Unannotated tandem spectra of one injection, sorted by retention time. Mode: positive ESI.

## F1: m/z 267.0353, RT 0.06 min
ProductMz,abundance
73.0474,88
91.0579,100
211.0278,7
219.8648,8
225.0428,5
227.0226,11
229.0015,37
247.0119,8
251.0052,7
252.9841,24
265.0193,20
267.0344,19

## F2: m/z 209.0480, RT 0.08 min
ProductMz,abundance
55.0185,6
57.0706,9
111.0672,15
125.0824,100
163.0738,5
167.0937,16
173.0357,9
191.0471,23
209.0477,12

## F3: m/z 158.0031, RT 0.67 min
ProductMz,abundance
72.0813,5
78.9976,14
97.0080,32
106.9922,36
113.0602,5
125.0027,100

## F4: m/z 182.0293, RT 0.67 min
ProductMz,abundance
80.9457,7
116.9665,16
130.9819,20
144.9976,16
156.9975,8
159.0132,100
175.0083,4

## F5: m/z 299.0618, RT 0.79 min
ProductMz,abundance
59.0469,5
59.9998,5
63.0598,6
224.0510,7
230.1559,6
266.9976,8
283.0296,21
299.0622,100

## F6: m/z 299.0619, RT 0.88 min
ProductMz,abundance
224.0617,9
229.1814,5
266.9983,9
283.0308,26
299.0622,100

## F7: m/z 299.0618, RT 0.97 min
ProductMz,abundance
131.9627,4
281.0514,8
283.0303,19
285.0249,4
295.0743,4
299.0613,100

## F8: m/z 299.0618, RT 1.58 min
ProductMz,abundance
62.8868,5
73.0471,6
111.9894,6
220.0149,11
220.0356,11
281.0514,9
283.0296,23
299.0616,100

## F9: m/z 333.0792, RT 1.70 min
ProductMz,abundance
86.0001,5
167.1677,6
218.9733,15
218.9975,13
275.0742,10
298.9135,7
303.3275,9
333.0778,100

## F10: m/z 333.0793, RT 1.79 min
ProductMz,abundance
89.9297,4
169.1346,5
275.0729,14
276.0604,4
276.9756,4
303.3154,4
333.0777,100

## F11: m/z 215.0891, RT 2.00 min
ProductMz,abundance
74.0970,7
89.0894,3
215.0892,100

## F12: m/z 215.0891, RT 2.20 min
ProductMz,abundance
74.0970,17
80.8682,6
81.0703,6
90.9482,7
92.9071,6
104.0399,6
151.0752,12
156.0945,6
169.0870,5
173.0949,6
179.0707,9
205.8055,6
215.0894,100

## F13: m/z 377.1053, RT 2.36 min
ProductMz,abundance
183.9926,6
229.0484,7
319.1002,29
377.1013,100

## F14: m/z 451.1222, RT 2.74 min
ProductMz,abundance
142.9394,5
219.0862,9
331.1718,24
335.1663,6
371.1648,4
393.1734,16
451.1198,100

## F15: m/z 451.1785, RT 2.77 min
ProductMz,abundance
74.0968,3
156.1948,3
173.0624,2
218.0318,14
319.1543,3
331.1734,5
335.1678,4
393.1728,35
451.1800,100

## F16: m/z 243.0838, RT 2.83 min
ProductMz,abundance
118.9492,5
119.1448,4
138.1462,5
169.1006,5
171.0629,32
197.0962,7
197.1316,8
224.9829,4
243.0840,100

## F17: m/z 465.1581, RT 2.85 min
ProductMz,abundance
74.0972,7
219.9412,11
261.0951,25
349.1461,12
385.1441,96
407.1521,44
465.1532,100

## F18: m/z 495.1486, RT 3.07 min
ProductMz,abundance
64.9830,3
74.0970,5
142.9383,4
195.0606,3
218.0855,19
239.0873,3
303.3189,4
316.7474,4
375.1981,37
437.1981,16
495.1421,100

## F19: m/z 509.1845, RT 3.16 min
ProductMz,abundance
55.9421,6
100.1264,5
103.9226,5
257.0399,6
307.3434,6
345.1592,6
393.1711,14
429.1711,15
451.1790,46
509.1838,100

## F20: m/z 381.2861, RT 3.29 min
ProductMz,abundance
57.0705,7
74.0971,100
152.1066,8
178.1225,6
179.1180,33
201.0898,4
205.1336,58
223.1442,16

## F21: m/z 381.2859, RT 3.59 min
ProductMz,abundance
57.0705,6
74.0970,100
99.0443,5
121.0646,4
135.0806,4
152.1066,6
178.1221,5
179.1181,29
201.0911,4
205.1336,58
223.1440,21
256.1542,5

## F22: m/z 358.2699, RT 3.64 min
ProductMz,abundance
57.0705,6
74.0970,65
108.0811,30
136.0756,5
168.1015,6
193.1333,5
205.1210,4
221.1286,100
259.0966,5
277.1075,5
295.1158,6
305.1019,6

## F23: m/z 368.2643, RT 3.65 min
ProductMz,abundance
57.0706,11
74.0970,100
103.0396,14
287.1301,4

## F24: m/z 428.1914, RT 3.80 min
ProductMz,abundance
53.9285,5
57.0709,8
74.0970,100
87.0445,5
98.0841,6
203.2491,5
329.1365,7
347.1501,6

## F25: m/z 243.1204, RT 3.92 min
ProductMz,abundance
131.0855,8
155.0858,5
168.0563,7
169.0613,11
169.1015,11
173.0965,10
183.1163,10
187.1126,7
197.0612,6
197.0963,10
197.1324,15
201.1276,9
215.0699,5
215.1067,10
225.0911,5
243.1206,100

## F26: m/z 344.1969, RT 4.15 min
ProductMz,abundance
57.0706,10
74.0970,100
180.0805,25
210.0916,27
253.0981,14
254.0810,30

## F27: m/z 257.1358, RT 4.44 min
ProductMz,abundance
55.8962,4
133.1008,5
157.1016,6
159.0808,5
169.0638,5
169.1002,8
183.1164,8
211.0759,6
211.1115,11
211.1475,5
215.1058,6
220.0508,16
229.0041,14
229.0847,4
229.1229,5
239.0704,5
257.1369,100

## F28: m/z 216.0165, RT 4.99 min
ProductMz,abundance
165.0118,17
166.0196,37
216.0164,100

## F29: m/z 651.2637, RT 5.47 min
ProductMz,abundance
58.0532,4
64.9921,5
113.8403,5
118.0397,5
403.3690,6
537.1942,14
651.2632,100

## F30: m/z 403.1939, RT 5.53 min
ProductMz,abundance
273.1673,8
303.3443,4
331.1719,100
331.2104,36

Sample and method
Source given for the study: environmental samples
Instrument: Q Exactive HF
Preparation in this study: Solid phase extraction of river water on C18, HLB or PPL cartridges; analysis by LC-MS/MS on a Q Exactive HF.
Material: river water dissolved organic matter
Extract: HLB solid phase extraction
Data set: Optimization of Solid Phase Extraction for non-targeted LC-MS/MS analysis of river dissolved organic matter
